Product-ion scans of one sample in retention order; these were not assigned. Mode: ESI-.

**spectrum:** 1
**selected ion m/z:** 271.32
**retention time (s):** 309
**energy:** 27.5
125.02   4% / 126.98   15% / 128.21   2% / 141.10   5% / 143.19   1% /
223.27   1% / 225.20   66% / 226.19   16% / 227.23   1% / 235.14   2% /
251.50   1% / 253.19   100% / 254.30   14% / 269.31   3% / 271.30   1%
END

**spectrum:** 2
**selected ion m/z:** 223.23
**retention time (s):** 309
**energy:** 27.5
83.00   2% / 178.35   1% / 179.10   3% / 187.16   2% / 203.08   2% /
205.11   100% / 206.20   3% / 223.14   30%
END

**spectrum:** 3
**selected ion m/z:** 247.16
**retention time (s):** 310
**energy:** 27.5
149.04   9% / 174.86   1% / 203.08   100% / 229.09   4%
END

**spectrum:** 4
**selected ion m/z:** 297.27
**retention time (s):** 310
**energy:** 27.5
113.06   2% / 169.05   22% / 170.17   2% / 179.11   6% / 183.00   4% /
185.11   19% / 186.10   2% / 197.12   36% / 198.25   3% / 237.07   3% /
251.24   14% / 252.19   3% / 253.27   3% / 277.35   2% / 278.42   5% /
279.28   100% / 280.22   17% / 295.30   2%
END

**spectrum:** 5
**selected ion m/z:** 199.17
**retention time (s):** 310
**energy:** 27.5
199.16   100%
END

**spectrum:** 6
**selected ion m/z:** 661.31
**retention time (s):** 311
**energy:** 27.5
227.06   1% / 245.00   6% / 279.28   3% / 307.06   7% / 381.13   1% /
415.41   2% / 433.32   100% / 434.26   17% / 489.30   11% / 490.39   3% /
507.28   22% / 508.33   7% / 569.32   13% / 570.38   3%
END

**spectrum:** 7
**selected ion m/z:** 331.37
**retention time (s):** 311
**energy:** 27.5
279.23   3% / 313.28   100% / 314.27   22% / 331.22   5%
END

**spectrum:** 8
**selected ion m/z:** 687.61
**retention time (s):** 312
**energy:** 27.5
339.41   22% / 365.27   100% / 366.09   9% / 393.35   49% / 394.42   20% /
524.41   11% / 585.89   15% / 624.48   8% / 626.54   57% / 627.51   29% /
642.67   17% / 643.33   14% / 644.63   67% / 645.37   10% / 646.04   8% /
655.56   8% / 668.04   12% / 669.34   24%
END

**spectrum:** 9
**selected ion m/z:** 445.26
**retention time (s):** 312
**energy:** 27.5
191.00   1% / 193.20   1% / 221.21   21% / 251.21   1% / 313.24   9% /
314.38   2% / 388.25   100% / 389.21   2% / 401.32   2% / 415.29   4% /
416.43   2% / 427.39   2%
END

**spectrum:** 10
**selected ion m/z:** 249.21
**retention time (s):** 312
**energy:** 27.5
151.11   5% / 205.17   100% / 206.19   1% / 229.22   3% / 231.15   15% /
232.21   2% / 249.19   1%
END

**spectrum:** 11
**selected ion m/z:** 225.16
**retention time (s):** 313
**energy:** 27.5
207.23   5% / 208.26   1% / 225.13   100%
END

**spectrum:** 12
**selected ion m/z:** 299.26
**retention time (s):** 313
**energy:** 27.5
167.05   5% / 169.25   8% / 183.01   35% / 183.97   37% / 184.97   25% /
186.12   2% / 198.01   3% / 199.10   3% / 213.13   3% / 234.30   3% /
239.31   4% / 241.08   3% / 253.27   57% / 254.19   20% / 281.22   100% /
282.21   18% / 297.37   9% / 299.19   7%
END

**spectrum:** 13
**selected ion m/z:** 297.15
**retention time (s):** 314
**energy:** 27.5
139.04   11% / 155.15   11% / 170.08   4% / 182.94   100% / 183.97   15% /
196.99   3% / 198.07   6% / 210.96   1% / 211.98   5% / 225.03   3% /
226.07   3% / 233.24   4% / 239.19   2% / 251.25   2% / 253.19   50% /
254.27   6% / 279.28   4% / 297.10   15%
END

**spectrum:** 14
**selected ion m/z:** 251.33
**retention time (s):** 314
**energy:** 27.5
151.18   1% / 152.13   3% / 205.24   12% / 206.09   100% / 207.12   10% /
230.32   2% / 232.06   13% / 233.11   2% / 248.26   5%
END

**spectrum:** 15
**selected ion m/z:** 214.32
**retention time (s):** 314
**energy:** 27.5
195.15   7% / 214.14   100%
END

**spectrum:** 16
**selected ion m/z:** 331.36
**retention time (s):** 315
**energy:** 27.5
313.29   100% / 314.34   23% / 331.26   5%
END

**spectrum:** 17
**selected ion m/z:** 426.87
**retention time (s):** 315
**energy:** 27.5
213.29   27% / 319.22   100% / 320.26   26% / 321.26   7% / 363.31   5% /
365.32   5% / 368.17   33% / 369.28   25% / 370.21   4% / 381.32   5% /
382.25   9% / 383.30   10% / 393.68   3% / 394.47   4% / 395.26   3% /
407.36   6% / 408.30   3% / 409.47   4%
END

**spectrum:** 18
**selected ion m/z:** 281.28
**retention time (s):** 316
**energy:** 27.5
83.07   5% / 97.14   17% / 193.26   3% / 197.27   3% / 206.87   4% /
213.26   7% / 219.08   4% / 221.04   4% / 223.30   6% / 237.11   4% /
245.44   10% / 247.03   3% / 250.38   4% / 260.23   6% / 262.14   10% /
263.22   100% / 264.20   24% / 281.27   95%
END

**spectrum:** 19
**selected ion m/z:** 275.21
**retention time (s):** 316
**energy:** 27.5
177.10   13% / 231.18   100% / 257.21   7%
END

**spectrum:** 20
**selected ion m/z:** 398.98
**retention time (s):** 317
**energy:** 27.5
257.20   13% / 281.28   2% / 284.84   20% / 286.11   1% / 298.21   4% /
311.12   2% / 313.11   4% / 314.22   3% / 327.28   26% / 331.32   5% /
343.33   9% / 353.19   1% / 354.20   8% / 355.24   100% / 370.10   6% /
371.25   51% / 380.12   2% / 381.26   2%
END

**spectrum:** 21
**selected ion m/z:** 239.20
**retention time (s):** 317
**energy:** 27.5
81.02   1% / 83.08   3% / 96.99   1% / 183.20   1% / 221.08   26% /
222.20   4% / 223.07   1% / 239.10   100%
END

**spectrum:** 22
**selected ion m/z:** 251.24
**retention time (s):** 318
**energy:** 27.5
97.04   2% / 182.25   1% / 204.91   2% / 207.25   1% / 215.12   4% /
231.34   4% / 233.10   100% / 234.21   15% / 251.23   11%
END

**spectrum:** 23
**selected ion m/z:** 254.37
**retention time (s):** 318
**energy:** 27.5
143.19   2% / 178.20   1% / 197.21   3% / 227.24   1% / 233.39   8% /
234.41   50% / 235.34   12% / 236.12   2% / 237.33   2% / 238.14   10% /
238.98   4% / 254.42   100%
END

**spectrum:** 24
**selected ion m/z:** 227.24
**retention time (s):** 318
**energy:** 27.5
209.14   3% / 227.17   100%
END

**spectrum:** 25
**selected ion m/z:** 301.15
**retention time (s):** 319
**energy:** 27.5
203.27   5% / 257.20   100% / 283.35   4%
END

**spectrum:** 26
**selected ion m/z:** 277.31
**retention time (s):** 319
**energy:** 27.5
179.19   5% / 205.22   2% / 219.19   1% / 233.23   100% / 234.24   11% /
257.26   4% / 259.25   34% / 260.17   5% / 261.28   1% / 275.22   6%
END

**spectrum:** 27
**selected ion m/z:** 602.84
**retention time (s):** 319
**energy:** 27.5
223.40   3% / 253.36   4% / 257.17   32% / 258.21   6% / 277.22   71% /
278.28   8% / 280.14   3% / 301.13   100% / 302.25   17% / 415.49   4% /
433.47   5% / 500.09   4% / 501.51   5% / 527.59   4% / 544.46   5% /
545.28   3% / 546.31   4% / 585.14   5%
END

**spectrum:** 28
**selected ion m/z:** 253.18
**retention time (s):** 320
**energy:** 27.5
83.10   2% / 96.88   1% / 125.11   1% / 149.09   1% / 217.22   3% /
235.20   23% / 236.17   3% / 238.23   1% / 253.21   100%
END

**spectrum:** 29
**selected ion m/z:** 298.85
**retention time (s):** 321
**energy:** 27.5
163.00   4% / 182.92   4% / 184.06   5% / 195.19   9% / 197.04   7% /
205.05   5% / 225.25   7% / 226.89   4% / 241.12   5% / 253.21   100% /
254.10   8% / 254.89   7% / 263.19   10% / 279.38   10% / 280.68   26% /
281.36   41% / 282.10   6% / 283.08   10%
END

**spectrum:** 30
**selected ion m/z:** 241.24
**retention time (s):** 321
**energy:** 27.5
223.20   9% / 224.30   1% / 241.19   100%
END

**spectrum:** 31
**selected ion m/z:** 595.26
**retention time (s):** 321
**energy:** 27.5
222.92   4% / 240.90   35% / 241.99   2% / 279.19   100% / 280.33   14% /
315.00   43% / 316.16   3% / 333.11   1% / 415.23   68% / 416.30   11% /
433.33   3%
END

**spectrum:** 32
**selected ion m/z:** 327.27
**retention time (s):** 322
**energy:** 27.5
191.16   8% / 229.15   2% / 249.26   1% / 283.27   100% / 309.26   2%
END

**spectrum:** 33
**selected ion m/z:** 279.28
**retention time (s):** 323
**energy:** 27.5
82.88   2% / 97.07   1% / 233.39   2% / 243.10   5% / 259.21   3% /
261.29   100% / 262.30   16% / 279.33   4%
END

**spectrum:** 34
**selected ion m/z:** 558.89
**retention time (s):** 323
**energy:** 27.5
339.32   1% / 340.97   1% / 427.36   100% / 428.48   13% / 445.39   1% /
502.04   1% / 514.52   2%
END

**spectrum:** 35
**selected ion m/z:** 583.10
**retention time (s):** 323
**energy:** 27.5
267.36   1% / 279.22   100% / 280.31   37% / 281.35   3% / 563.57   1% /
565.47   2%
END

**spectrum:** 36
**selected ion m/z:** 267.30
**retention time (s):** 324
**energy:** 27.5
82.98   1% / 156.39   2% / 181.07   1% / 183.13   1% / 196.85   4% /
209.23   1% / 231.06   1% / 232.29   1% / 247.35   1% / 248.23   4% /
249.30   54% / 250.33   10% / 267.16   100%
END

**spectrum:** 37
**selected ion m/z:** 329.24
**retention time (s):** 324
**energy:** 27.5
231.18   7% / 251.36   3% / 285.27   100% / 286.39   2% / 311.29   6%
END

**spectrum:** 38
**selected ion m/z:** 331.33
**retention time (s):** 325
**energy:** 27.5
231.31   2% / 232.28   4% / 252.26   3% / 285.48   9% / 286.34   86% /
287.38   8% / 312.62   10% / 313.31   100% / 314.30   26% / 331.33   7%
END

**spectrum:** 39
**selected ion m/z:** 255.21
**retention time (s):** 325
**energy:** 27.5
151.04   1% / 161.02   1% / 210.94   2% / 226.04   1% / 235.22   1% /
237.22   17% / 238.29   2% / 255.17   100%
END

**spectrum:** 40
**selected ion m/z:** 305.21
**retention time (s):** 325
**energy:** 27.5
207.23   6% / 219.24   1% / 233.17   1% / 261.21   100% / 262.55   1% /
277.17   1% / 285.34   3% / 286.23   2% / 287.25   34% / 288.34   4% /
289.26   1% / 303.34   4%
END

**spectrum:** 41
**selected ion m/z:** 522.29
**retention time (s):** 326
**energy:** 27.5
152.99   2% / 417.22   3% / 435.23   100% / 436.25   11%
END

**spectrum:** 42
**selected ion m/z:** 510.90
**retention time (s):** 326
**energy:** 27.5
153.06   10% / 226.99   53% / 255.08   6% / 281.27   100% / 282.29   42% /
283.13   77% / 336.68   7% / 406.71   7% / 409.52   6% / 417.78   17% /
423.23   7% / 424.35   10% / 437.40   8% / 453.49   11% / 465.36   8% /
491.51   15% / 492.79   8% / 495.26   8%
END

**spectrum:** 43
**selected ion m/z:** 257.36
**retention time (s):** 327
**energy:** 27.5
238.24   100% / 238.88   9% / 257.35   60%
END

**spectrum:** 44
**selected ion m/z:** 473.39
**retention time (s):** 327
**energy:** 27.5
205.13   60% / 206.12   10% / 267.04   16% / 268.13   2% / 401.30   2% /
402.40   1% / 415.46   2% / 416.45   3% / 443.35   12% / 444.45   3% /
457.29   76% / 458.34   55% / 459.44   10% / 473.30   100%
END

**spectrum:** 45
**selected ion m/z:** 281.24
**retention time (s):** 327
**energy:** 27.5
82.97   3% / 109.12   1% / 110.09   2% / 180.29   1% / 182.85   8% /
197.08   4% / 236.99   5% / 245.14   1% / 263.22   100% / 264.25   10% /
281.36   67%
END

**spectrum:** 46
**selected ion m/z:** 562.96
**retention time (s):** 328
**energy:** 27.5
278.66   7% / 284.37   9% / 297.31   28% / 311.44   9% / 325.41   30% /
337.49   10% / 350.32   8% / 380.51   9% / 427.68   17% / 428.48   59% /
429.35   100% / 430.42   35% / 500.91   26% / 519.58   22% / 532.62   10% /
533.34   28% / 535.72   9% / 546.44   10%
END

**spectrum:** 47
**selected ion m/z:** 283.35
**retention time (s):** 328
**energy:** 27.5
97.12   4% / 125.18   2% / 184.32   2% / 237.13   2% / 246.34   6% /
262.01   1% / 264.23   100% / 265.11   4% / 283.41   9%
END

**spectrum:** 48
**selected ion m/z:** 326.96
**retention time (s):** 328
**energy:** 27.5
130.94   7% / 183.00   27% / 183.97   34% / 185.07   21% / 191.19   6% /
198.23   4% / 281.26   23% / 282.19   6% / 291.04   5% / 292.44   5% /
295.24   23% / 299.53   5% / 308.26   8% / 309.21   100% / 310.46   21% /
311.20   5% / 312.38   7% / 327.21   17%
END

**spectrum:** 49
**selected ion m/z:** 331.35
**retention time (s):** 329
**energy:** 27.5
233.28   2% / 287.28   9% / 288.43   1% / 313.30   100% / 314.27   24% /
331.26   5%
END

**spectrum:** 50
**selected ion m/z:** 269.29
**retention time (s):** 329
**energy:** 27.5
239.31   1% / 241.92   1% / 251.29   29% / 252.32   8% / 269.25   100%
END

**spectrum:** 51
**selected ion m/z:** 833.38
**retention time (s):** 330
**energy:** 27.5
241.01   15% / 255.17   39% / 279.20   17% / 297.10   16% / 391.21   51% /
392.28   17% / 415.35   8% / 553.29   100% / 554.31   17% / 571.30   19% /
577.37   21% / 578.29   5% / 699.65   23% / 700.62   13% / 701.50   8% /
741.73   23% / 742.68   16% / 743.59   6%
END

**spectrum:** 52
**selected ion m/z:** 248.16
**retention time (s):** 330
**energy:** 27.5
174.06   7% / 203.17   1% / 205.12   14% / 206.19   2% / 230.13   100% /
231.15   14% / 233.10   2% / 248.12   7%
END

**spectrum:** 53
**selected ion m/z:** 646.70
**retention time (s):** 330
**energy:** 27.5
237.25   8% / 263.31   23% / 347.36   13% / 364.46   40% / 365.41   59% /
366.34   14% / 390.39   100% / 391.39   31% / 392.44   7% / 406.45   18% /
598.71   16% / 614.56   28% / 615.67   17% / 616.68   78% / 617.73   34% /
627.61   52% / 628.64   29% / 629.71   10%
END

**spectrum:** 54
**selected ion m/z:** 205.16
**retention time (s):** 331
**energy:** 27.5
189.07   5% / 190.10   1% / 205.13   100%
END

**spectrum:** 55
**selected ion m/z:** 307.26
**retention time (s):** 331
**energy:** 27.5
141.07   3% / 155.08   1% / 169.13   2% / 183.11   2% / 219.34   1% /
233.29   3% / 261.42   1% / 263.30   3% / 271.32   4% / 275.28   1% /
276.18   1% / 279.23   3% / 287.43   6% / 289.34   100% / 290.24   22%
END

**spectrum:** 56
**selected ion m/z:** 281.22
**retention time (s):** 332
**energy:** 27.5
80.83   3% / 96.80   3% / 154.99   4% / 191.89   2% / 195.28   2% /
217.32   2% / 237.15   9% / 244.01   2% / 245.17   3% / 246.16   2% /
248.17   7% / 249.11   4% / 253.30   6% / 261.14   4% / 262.43   16% /
263.27   100% / 264.29   12% / 281.46   31%
END

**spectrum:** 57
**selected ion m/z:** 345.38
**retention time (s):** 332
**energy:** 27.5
313.29   100% / 314.32   24% / 327.31   2% / 331.32   5% / 332.41   1%
END

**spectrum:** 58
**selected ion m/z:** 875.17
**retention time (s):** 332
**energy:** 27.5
571.37   6% / 572.44   2% / 595.45   6% / 596.42   1% / 726.67   100% /
727.58   33% / 741.71   79% / 742.74   42% / 743.73   20% / 752.64   12% /
753.70   7% / 797.66   2% / 811.76   5% / 812.82   2% / 813.67   1% /
814.64   1%
END

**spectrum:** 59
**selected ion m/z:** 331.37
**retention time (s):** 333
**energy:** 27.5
313.26   100% / 314.31   21% / 331.24   4%
END

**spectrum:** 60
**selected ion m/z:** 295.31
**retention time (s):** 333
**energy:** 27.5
155.03   7% / 183.15   8% / 189.00   13% / 194.08   7% / 210.29   6% /
221.33   7% / 222.21   10% / 236.51   10% / 237.18   33% / 251.24   9% /
263.27   7% / 267.05   11% / 277.22   79% / 278.23   47% / 279.18   8% /
280.12   11% / 293.48   7% / 295.27   100%
END

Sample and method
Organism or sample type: Rattus norvegicus
Acquired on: Thermo Q Exactive Orbitrap
Study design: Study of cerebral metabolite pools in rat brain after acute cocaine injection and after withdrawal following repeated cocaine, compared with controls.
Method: negative mode, reversed phase C18-PFP
Material: brain tissue
Run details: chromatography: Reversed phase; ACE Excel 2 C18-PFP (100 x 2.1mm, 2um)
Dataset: Cocaine administration and withdrawal
